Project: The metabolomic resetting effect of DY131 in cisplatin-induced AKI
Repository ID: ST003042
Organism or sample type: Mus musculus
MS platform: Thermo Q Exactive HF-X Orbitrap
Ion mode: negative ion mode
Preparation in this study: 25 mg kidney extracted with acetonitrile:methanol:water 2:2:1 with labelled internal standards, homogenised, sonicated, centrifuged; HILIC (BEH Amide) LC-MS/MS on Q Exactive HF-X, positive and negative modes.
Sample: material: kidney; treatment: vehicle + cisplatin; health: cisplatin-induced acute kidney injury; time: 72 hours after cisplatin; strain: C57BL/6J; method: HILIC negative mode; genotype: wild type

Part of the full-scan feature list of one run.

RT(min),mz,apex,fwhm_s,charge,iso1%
1.03,220.064,3.8e5,8,-,-
1.03,876.610,3.2e5,13,1,55
1.03,377.246,2.8e5,4,-,-
1.04,747.518,5.4e6,6,1,47
1.04,745.500,1.1e6,5,-,-
1.04,145.013,7.3e5,19,-,-
1.06,242.049,1.2e6,10,-,-
1.06,209.066,1.2e6,5,-,-
1.06,210.007,9.6e5,6,-,-
1.09,124.970,5.4e5,19,-,-
1.10,850.594,1.1e6,46,1,57
1.10,868.606,4.0e5,66,1,44
1.12,243.044,3.3e5,13,-,-
1.13,181.016,3.6e5,6,-,-
1.16,122.975,1.2e7,53,1,2
1.16,864.573,1.2e6,61,1,55
1.16,207.050,7.5e5,6,-,-
1.16,208.064,7.3e5,12,-,-
1.18,125.034,1.5e6,5,-,-
1.21,115.075,1.1e6,7,-,-
1.22,244.046,4.7e6,7,1,9
1.22,229.028,6.4e5,8,1,11
1.22,247.003,6.1e5,6,-,-
1.22,206.048,3.8e5,11,-,-
1.22,161.008,3.1e5,6,-,-
1.24,89.023,1.6e6,43,-,-
1.24,117.018,1.4e6,13,-,-
1.24,236.059,7.0e5,11,-,-
1.24,189.003,6.9e5,12,-,-
1.24,88.003,5.4e5,52,-,-
1.24,111.008,4.5e5,25,-,-
1.24,299.258,3.2e5,12,1,21
1.25,147.029,6.0e5,5,-,-
1.27,287.007,3.2e6,6,1,7
1.27,109.039,1.5e6,30,1,7
1.28,151.050,1.1e6,6,-,-
1.28,211.071,6.7e5,6,-,-
1.31,372.986,3.0e5,9,-,-
1.36,368.991,1.1e6,9,1,10
1.36,272.059,4.1e5,13,-,-
1.37,111.019,8.3e7,6,1,4
1.40,192.033,3.4e5,9,-,-
1.43,163.017,5.9e5,8,-,-
1.43,238.075,4.1e5,13,-,-
1.49,194.048,1.5e6,11,1,6
1.58,134.046,2.9e6,10,1,6
1.58,135.970,1.9e6,115,-,-
1.58,241.082,1.9e6,7,1,9
1.58,206.012,1.8e6,12,-,-
1.58,142.013,1.6e6,14,-,-
1.58,555.273,1.2e6,29,1,35
1.58,301.103,5.4e5,7,-,-
1.58,356.103,5.2e5,9,1,13
1.58,296.081,3.1e5,9,-,-
1.60,171.102,5.7e6,5,1,10
1.60,722.512,1.9e6,10,1,48
1.60,772.528,1.3e6,9,1,50
1.60,747.514,8.3e5,10,-,-
1.60,750.541,6.9e5,10,-,-
1.60,98.023,3.4e5,141,-,-
1.60,791.542,3.3e5,8,-,-
1.61,748.525,1.3e6,10,1,52
1.61,786.507,5.1e5,10,1,53
1.61,770.514,4.7e5,11,1,52
1.63,129.018,4.3e6,8,1,6
1.63,173.008,1.8e6,9,1,7
1.63,99.007,1.4e6,10,-,-
1.63,788.521,1.4e6,10,1,48
1.63,233.029,1.4e6,7,1,9
1.63,762.507,1.4e6,10,1,43
1.63,149.046,9.1e5,6,-,-
1.63,145.013,8.9e5,9,-,-
1.63,101.023,8.6e5,13,-,-
1.63,177.039,6.7e5,21,-,-
1.63,175.023,4.0e5,9,-,-
1.63,327.232,3.5e5,8,-,-
1.63,191.019,3.3e5,30,-,-
1.63,373.295,3.2e5,12,1,20
1.64,111.019,8.9e6,9,-,-
1.64,764.523,3.1e6,10,1,47
1.64,766.536,2.9e6,11,1,47
1.64,113.023,2.2e6,18,-,-
1.64,142.997,1.7e6,9,-,-
1.64,738.508,1.6e6,11,1,48
1.64,87.007,1.4e6,25,-,-
1.64,746.512,1.4e6,10,-,-
1.64,255.232,1.1e6,10,-,-
1.64,279.232,9.4e5,8,1,18
1.64,281.248,7.5e5,9,-,-
1.64,85.028,6.8e5,11,-,-
1.64,790.537,6.4e5,10,-,-
1.64,175.983,4.7e5,53,-,-
1.64,283.264,4.2e5,10,1,19
1.64,751.546,3.3e5,10,-,-
1.64,128.034,3.1e5,15,-,-
1.66,131.034,6.6e5,16,-,-
1.66,192.032,6.2e5,9,-,-
1.66,509.289,3.6e5,30,1,30
1.69,151.060,3.9e5,9,-,-
1.70,157.086,2.9e6,6,1,8
1.70,103.002,1.5e6,11,-,-
1.70,244.137,4.6e5,23,-,-
1.70,75.007,4.6e5,11,-,-
1.80,282.992,9.6e5,15,1,12
1.80,202.026,3.2e5,18,-,-
1.87,227.067,1.6e6,8,1,9
1.87,287.088,4.2e5,7,1,14
1.90,133.049,3.4e5,20,-,-
1.92,507.271,4.9e5,45,-,-
1.93,841.579,4.3e5,95,-,-
1.98,205.028,1.2e6,39,-,-
1.98,242.175,3.0e5,10,1,14
2.07,121.028,9.4e5,15,-,-
2.07,239.016,7.4e5,10,1,7
2.14,208.027,3.1e6,9,1,6
2.14,124.006,6.6e5,10,-,-
2.14,844.608,4.6e5,47,1,53
2.19,140.009,8.8e5,10,-,-
2.19,842.589,5.6e5,63,-,-
2.19,183.015,3.6e5,11,-,-
2.19,97.003,3.2e5,10,-,-
2.23,137.985,5.7e6,17,1,2
2.23,102.018,6.8e5,39,-,-
2.25,137.035,6.5e5,9,-,-
2.26,87.007,1.5e7,15,1,3
2.28,204.069,4.4e5,22,-,-
2.29,188.019,6.2e5,20,-,-
2.31,818.591,8.2e5,31,1,41
2.32,131.070,2.0e6,18,1,7
2.35,190.035,7.9e5,38,-,-
2.37,816.577,1.6e6,35,1,52
2.37,177.039,6.3e5,22,-,-
2.37,180.999,4.2e5,59,-,-
2.40,159.029,4.0e5,32,-,-
2.43,210.043,2.7e6,10,1,7
2.45,792.577,6.2e5,24,1,54
2.54,202.071,3.7e5,6,-,-
2.55,141.016,8.2e5,67,-,-
2.57,165.004,4.7e5,6,-,-
2.58,197.031,1.1e7,7,1,6
2.58,300.039,2.7e6,11,1,7
2.58,154.025,3.4e5,6,-,-
2.60,113.023,6.3e5,13,-,-
2.61,149.044,1.8e6,10,1,5
2.61,131.034,5.3e5,8,-,-
2.63,209.066,1.2e6,10,-,-
2.64,124.990,1.1e8,7,1,2
2.64,94.980,3.5e6,7,-,-
2.64,119.034,1.3e6,81,-,-
2.64,79.956,1.3e6,7,-,-
2.64,137.939,4.5e5,26,-,-
2.66,106.980,1.1e6,7,-,-
2.66,874.596,6.6e5,6,1,60
2.66,169.007,3.0e5,8,-,-
2.69,555.273,3.9e6,9,1,30
2.69,190.053,3.2e5,9,-,-
2.70,772.527,3.1e6,5,1,48
2.70,244.975,2.3e6,12,1,8
2.70,99.044,7.8e5,11,-,-
2.70,93.033,5.4e5,11,-,-
2.70,531.271,3.6e5,9,-,-
2.72,748.528,2.1e6,6,1,47
2.72,750.541,1.2e6,6,1,49
2.72,876.609,1.2e6,7,1,55
2.72,770.514,1.1e6,5,1,52
2.72,824.582,4.7e5,5,1,51
2.72,848.580,3.3e5,8,1,54
2.73,746.512,3.1e6,5,1,47
2.73,892.608,9.3e5,6,1,57
2.73,890.590,6.7e5,7,1,54
2.75,117.055,1.1e7,12,1,6
2.75,509.289,1.3e6,10,1,24
2.75,888.578,5.1e5,6,1,50
2.76,722.512,4.4e6,5,1,42
2.76,850.594,3.8e6,7,1,55
2.76,868.605,1.5e6,6,1,52
2.78,864.572,4.9e6,6,1,51
2.79,788.521,3.2e6,4,1,52
2.79,790.539,1.4e6,5,1,44
2.79,826.594,5.8e5,7,1,55
2.81,766.538,8.1e6,5,1,46
2.81,764.523,6.6e6,5,1,46
2.81,840.577,4.0e6,5,1,54
2.81,507.271,2.4e6,9,1,27
2.81,786.509,9.0e5,5,1,56
2.81,724.525,7.2e5,7,1,38
2.81,838.559,3.0e5,5,-,-
2.82,762.507,3.5e6,5,1,44
2.82,842.589,2.9e6,4,1,50
2.82,844.608,2.4e6,5,1,50
2.85,738.508,4.7e6,4,1,47
2.85,736.493,4.6e5,6,-,-
2.87,816.577,7.0e6,5,1,47
2.87,818.590,2.8e6,5,1,46
2.87,802.595,3.5e5,4,1,42
2.87,814.559,3.2e5,4,-,-
2.88,740.521,1.8e6,4,1,35
2.88,742.538,9.5e5,5,1,42
2.90,790.559,5.6e5,4,1,48
2.90,1000.621,5.2e5,5,1,53
2.90,984.591,3.7e5,4,1,53
2.90,982.577,3.4e5,5,1,59
2.91,792.574,2.1e6,6,1,48
2.91,361.124,7.6e5,6,1,17
2.93,243.062,9.8e7,5,1,10
2.93,110.024,7.1e6,5,-,-
2.93,111.019,6.5e6,8,1,5
2.93,200.056,3.1e6,5,-,-
2.93,140.034,1.7e6,6,-,-
2.93,328.078,1.2e6,6,1,14
2.93,714.506,1.0e6,4,1,40
2.93,122.023,7.2e5,6,-,-
2.93,958.577,5.6e5,4,-,-
2.93,82.029,5.3e5,6,-,-
2.93,976.623,5.1e5,5,1,50
2.93,331.077,3.5e5,6,-,-
2.93,716.520,3.3e5,4,1,40
2.93,124.039,3.1e5,6,-,-
2.94,303.083,7.4e6,6,1,13
2.94,487.130,6.8e6,5,1,20
2.94,306.057,2.7e6,5,-,-
2.94,555.273,1.1e6,4,1,28
2.94,204.066,5.6e5,12,-,-
2.94,211.108,5.4e5,13,-,-
2.94,153.029,4.2e5,5,-,-
2.96,217.002,1.4e6,9,-,-
2.96,201.024,4.6e5,12,-,-
2.96,325.065,2.9e5,5,-,-
2.97,723.478,4.2e5,6,2,100
2.97,511.303,3.6e5,4,-,-
2.97,149.995,3.0e5,16,-,-
2.99,279.038,1.7e7,6,1,10
2.99,509.288,4.4e5,4,-,-
3.02,507.271,9.0e5,5,1,25
3.02,200.128,6.8e5,4,-,-
3.02,99.007,5.5e5,21,-,-
3.02,768.531,3.8e5,6,1,51
3.02,283.050,3.7e5,4,-,-
3.03,483.273,6.1e5,4,1,38
3.03,228.009,3.1e5,7,-,-
3.05,112.050,1.2e6,6,-,-
3.05,226.012,9.5e5,13,-,-
3.05,162.022,3.9e5,11,-,-
3.05,900.586,2.9e5,4,-,-
3.08,135.030,1.7e8,6,1,6
3.08,92.024,4.5e6,6,-,-
3.08,266.089,3.2e5,7,-,-
3.09,171.007,1.7e7,6,1,6
3.09,326.110,6.5e5,7,-,-
3.09,134.599,5.7e5,7,-,-
3.09,208.985,4.9e5,15,-,-
3.09,148.027,4.6e5,7,-,-
3.11,302.066,6.4e7,6,1,11
3.11,152.001,1.8e7,9,1,3
3.11,166.017,1.0e7,12,1,5
3.11,226.996,2.3e6,16,-,-
3.11,142.997,1.0e6,16,-,-
3.11,270.170,6.9e5,5,-,-
3.11,329.085,4.1e5,7,-,-
3.11,148.862,3.2e5,13,-,-
3.12,134.046,1.0e7,10,-,-
3.12,213.016,3.8e6,7,-,-
3.12,229.047,3.5e6,4,1,7
3.12,92.927,1.7e6,13,-,-
3.12,215.013,1.3e6,11,-,-
3.12,170.023,1.2e6,6,-,-
3.12,144.869,9.7e5,13,-,-
3.12,228.028,3.4e5,11,-,-
3.13,94.924,1.2e6,13,-,-
3.13,108.901,7.0e5,13,-,-
3.13,110.898,4.4e5,13,-,-
3.13,272.186,3.7e5,4,-,-
3.13,130.888,3.5e5,10,-,-
3.15,146.866,8.9e5,13,-,-
3.15,362.073,6.2e5,4,-,-
3.15,128.891,4.1e5,11,-,-
3.16,361.202,5.6e5,5,1,23
3.16,193.978,2.9e5,5,-,-
3.18,140.975,5.6e5,5,-,-
3.20,173.985,2.1e6,5,-,-
3.20,196.027,9.5e5,5,-,-
3.20,129.995,8.7e5,11,-,-
3.21,221.029,1.6e6,5,-,-
3.21,228.993,4.9e5,5,-,-
3.23,186.112,1.6e6,5,1,9
3.23,329.190,1.4e6,5,1,17
3.23,117.018,1.2e6,5,-,-
3.23,222.026,8.2e5,5,-,-
3.24,184.097,1.7e6,5,-,-
3.24,192.958,3.5e5,5,-,-
3.26,135.970,9.4e5,19,-,-
3.26,208.027,8.6e5,15,-,-
3.26,326.110,3.1e5,6,-,-
3.26,190.053,2.8e5,15,-,-
3.29,181.036,4.6e5,5,-,-
3.29,737.536,3.3e5,8,1,57
3.30,98.023,4.4e7,15,1,4
3.30,87.007,1.2e6,16,-,-
3.30,155.000,9.2e5,10,-,-
3.30,113.023,6.1e5,8,-,-
3.30,276.072,3.0e5,7,-,-
3.32,217.002,1.6e6,12,1,7
3.32,761.581,1.4e6,6,1,43
3.32,244.154,9.1e5,5,-,-
3.32,759.565,5.5e5,6,1,44
3.32,592.363,5.4e5,5,2,64
3.32,202.107,5.0e5,5,-,-
3.32,94.980,3.7e5,13,-,-
3.32,245.012,3.2e5,5,-,-
3.32,256.013,3.1e5,7,-,-
3.33,137.985,1.2e6,5,-,-
3.33,141.016,8.9e5,12,-,-
3.33,201.024,5.0e5,21,-,-
3.33,800.590,2.8e5,6,1,56
3.35,111.019,3.9e6,11,-,-
3.35,117.018,4.0e5,14,-,-
3.38,869.675,3.7e5,5,1,59
3.38,871.689,3.3e5,5,1,54
3.39,172.097,1.5e7,5,1,9
3.39,330.141,9.9e5,4,-,-
3.39,300.039,6.7e5,5,-,-
3.39,196.047,5.1e5,4,-,-
3.39,258.991,4.1e5,5,-,-
3.39,128.107,4.0e5,4,-,-
3.41,157.035,1.1e8,5,1,5
3.41,114.030,1.2e7,5,-,-
3.41,97.003,7.7e6,5,-,-
3.41,193.012,1.6e6,4,-,-
3.41,315.081,1.6e6,4,-,-
3.41,256.068,8.4e5,5,-,-
3.41,195.010,6.1e5,5,-,-
3.41,95.951,4.8e5,16,-,-
3.41,413.048,3.8e5,5,-,-
3.42,103.039,1.3e7,7,1,5
3.42,140.009,1.2e6,5,-,-
3.42,162.041,1.1e6,5,-,-
3.42,337.062,9.0e5,5,-,-
3.42,220.032,4.5e5,5,-,-
3.44,210.043,4.3e6,5,-,-
3.45,188.034,3.9e6,4,1,11
3.45,144.044,2.5e6,4,1,10
3.45,350.110,7.5e5,4,-,-
3.45,859.602,5.4e5,6,1,52
3.47,192.065,1.4e7,4,-,-
3.47,737.536,3.3e5,5,1,37
3.48,761.581,5.0e6,4,1,43
3.48,759.566,2.1e6,5,1,46
3.48,687.543,4.7e5,4,1,34
3.48,232.976,4.1e5,5,-,-
3.50,170.081,4.1e6,5,1,7
3.51,139.983,7.8e6,4,-,-
3.51,141.979,7.1e5,4,-,-
3.51,181.050,5.4e5,5,-,-
3.51,113.023,3.1e5,12,-,-
3.53,283.987,1.4e6,5,1,12
3.53,129.018,7.1e5,5,-,-
3.53,626.345,6.6e5,5,1,40
3.54,602.346,5.7e5,4,1,37
3.56,178.050,9.5e5,5,-,-
3.57,909.550,2.0e6,4,1,56
3.57,223.081,1.1e6,5,-,-
3.57,183.082,1.1e6,4,-,-
3.57,580.361,6.6e5,4,-,-
3.57,907.535,4.9e5,5,-,-
3.57,179.045,3.3e5,4,-,-
3.59,885.550,1.0e7,4,1,48
3.59,883.531,2.7e6,4,1,47
3.59,172.097,8.6e5,4,-,-
3.59,464.313,3.5e5,5,1,35
3.60,857.519,1.8e6,5,1,46
3.60,578.346,1.5e6,5,1,34
3.60,216.123,1.1e6,4,-,-
3.60,504.310,3.1e5,6,-,-
3.62,101.023,3.0e6,33,-,-
3.62,115.039,2.1e6,5,-,-
3.62,500.277,1.0e6,5,1,29
3.62,462.298,8.5e5,5,1,29
3.62,117.054,6.7e5,4,-,-
3.62,524.278,4.6e5,5,-,-
3.63,186.076,2.2e6,4,-,-
3.63,861.548,7.9e5,5,1,49
3.63,834.528,6.8e5,6,1,65
3.65,158.081,1.2e7,4,1,8
3.65,810.530,3.5e6,6,1,53
3.65,436.283,9.5e5,5,1,19
3.65,231.077,6.9e5,4,-,-
3.65,808.513,5.1e5,6,1,55
3.66,582.377,1.1e7,4,1,29
3.66,508.340,2.3e6,4,1,27
3.66,190.053,4.6e5,4,-,-
3.66,833.519,4.2e5,4,-,-
3.66,806.495,3.0e5,6,1,49
3.68,580.361,1.3e6,4,-,-
3.68,782.496,1.0e6,5,1,51
3.68,506.325,2.8e5,4,-,-
3.69,214.108,9.0e5,4,-,-
3.69,568.360,3.4e5,3,-,-
3.71,156.066,9.2e6,4,-,-
3.71,578.344,9.8e5,4,1,26
3.71,786.528,5.6e5,6,1,46
